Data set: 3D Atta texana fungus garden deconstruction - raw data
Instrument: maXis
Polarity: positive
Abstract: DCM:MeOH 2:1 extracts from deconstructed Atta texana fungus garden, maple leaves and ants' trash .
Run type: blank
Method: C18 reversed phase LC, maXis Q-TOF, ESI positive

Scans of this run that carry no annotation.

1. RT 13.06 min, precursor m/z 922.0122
#mass/charge|I
148.9545|0.05
297.1316|0.06
301.1415|0.12
301.2133|0.06
315.8636|0.05
430.1006|0.06
583.0438|0.05
592.9387|0.05
622.0292|0.14
731.9215|0.07
834.9087|0.05
922.0075|1.00

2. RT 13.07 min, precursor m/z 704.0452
#mass/charge|I
149.0493|0.08
167.0650|0.07
224.0651|0.07
225.0462|0.07
281.0636|0.07
299.0690|0.08
341.0215|0.09
341.2412|0.07
355.0793|0.09
379.9282|0.08
416.0430|0.06
494.8098|0.06
511.0670|0.06
515.9650|0.08
602.0206|0.17
640.6037|0.06
644.0054|1.00
645.0131|0.15
650.4934|0.07
659.4676|0.07
678.0118|0.06
697.9337|0.06

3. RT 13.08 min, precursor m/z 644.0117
#mass/charge|I
125.9915|0.06
165.0981|0.08
277.0724|0.06
306.9106|0.04
342.8734|0.05
355.0839|0.05
393.9766|0.06
457.9757|0.05
466.1204|0.06
494.8948|0.04
529.9565|0.04
549.7468|0.05
562.0085|0.05
565.7147|0.05
602.0238|0.33
622.0343|0.09
644.0080|1.00

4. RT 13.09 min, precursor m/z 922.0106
#mass/charge|I
168.9412|0.06
186.9548|0.04
253.8365|0.06
355.0638|0.08
447.9002|0.06
468.9815|0.05
552.4429|0.05
622.0292|0.14
681.5339|0.04
694.8730|0.06
711.9324|0.05
820.3719|0.04
922.0063|1.00

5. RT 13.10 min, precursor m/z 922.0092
#mass/charge|I
286.0146|0.06
301.1478|0.07
355.0671|0.05
359.0323|0.06
622.0322|0.10
629.1533|0.06
644.0146|0.10
668.8328|0.06
727.1815|0.06
727.9206|0.06
729.9383|0.10
789.5414|0.05
805.8019|0.08
814.6371|0.07
922.0138|1.00

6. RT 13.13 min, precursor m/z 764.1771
#mass/charge|I
149.0423|0.21
167.0576|0.40
169.0514|0.19
221.0859|0.19
225.0438|0.21
227.0406|0.20
239.0953|0.64
299.0634|0.81
300.0625|0.35
301.0596|0.79
302.0587|0.22
303.0525|0.21
357.0670|0.34
358.0706|0.20
360.0235|0.38
361.0301|0.59
431.0854|0.22
432.0876|0.27
602.0226|0.21
677.9678|0.31
695.9760|0.33
764.1725|1.00

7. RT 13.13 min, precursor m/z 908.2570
#mass/charge|I
167.0553|0.36
225.0413|0.19
226.0426|0.12
239.0960|1.00
240.0947|0.22
241.0942|0.20
281.0498|0.13
295.0974|0.13
299.0614|0.68
301.0620|0.11
302.0605|0.11
341.0225|0.15
355.0655|0.82
356.0731|0.38
357.0680|0.26
359.0274|0.49
360.0293|0.38
361.0306|0.18
373.0822|0.12
429.0872|0.47
430.0908|0.28
431.0836|0.24

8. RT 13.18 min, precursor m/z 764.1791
#mass/charge|I
167.0564|0.52
168.0562|0.26
225.0429|0.24
227.0411|0.21
239.0949|0.38
240.0945|0.34
241.0912|0.31
299.0609|1.00
300.0625|0.71
301.0582|0.62
302.0626|0.26
356.0689|0.38
357.0630|0.28
359.0266|0.22
360.0292|0.32
361.0277|0.49
362.0251|0.22
417.0320|0.28
677.9588|0.42
695.9726|0.50
721.9501|0.20
764.1728|0.78

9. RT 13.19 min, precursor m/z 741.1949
#mass/charge|I
147.0641|0.10
149.0439|0.10
167.0567|0.50
168.0580|0.13
225.0406|0.38
239.0943|0.45
240.0955|0.08
281.0488|0.22
285.0111|0.06
299.0613|1.00
300.0613|0.33
301.0606|0.12
344.9766|0.18
346.9740|0.06
355.0695|0.14
359.0286|0.48
360.0279|0.14
361.0239|0.07
415.0383|0.21
416.0359|0.06
417.0293|0.06
429.0878|0.08

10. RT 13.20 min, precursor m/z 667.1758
#mass/charge|I
167.0576|0.27
225.0457|0.22
226.0425|0.06
239.0946|0.25
240.1045|0.05
266.9974|0.06
281.0535|0.06
285.0094|0.17
287.0026|0.05
299.0584|0.08
300.0632|0.05
303.0165|0.09
341.0154|0.09
355.0678|0.13
356.0760|0.15
359.0286|0.66
360.0312|0.17
361.0355|0.10
429.0891|0.11
540.0142|0.12
622.0289|1.00
623.0293|0.19

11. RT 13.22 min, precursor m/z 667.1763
#mass/charge|I
167.0544|0.38
221.0851|0.06
225.0418|0.15
226.0471|0.05
239.0915|0.20
242.1032|0.04
281.0525|0.05
285.0097|0.11
287.0144|0.04
299.0594|0.09
341.0139|0.11
342.9937|0.06
355.0716|0.11
356.0687|0.05
359.0268|0.61
360.0293|0.23
361.0314|0.08
418.9979|0.06
430.0931|0.04
622.0316|1.00
623.0324|0.14
624.0280|0.05

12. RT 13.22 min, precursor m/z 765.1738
#mass/charge|I
167.0565|0.17
169.0486|0.15
225.0421|0.12
239.0961|0.37
240.0946|0.15
241.0935|0.13
299.0640|0.26
300.0713|0.25
301.0598|0.35
302.0552|0.19
359.0296|0.14
361.0236|0.33
416.0398|0.11
419.0325|0.13
540.0030|0.12
622.0406|0.17
677.9678|0.22
695.9739|0.19
721.9446|0.17
739.9592|0.18
763.1786|1.00
765.1778|0.86
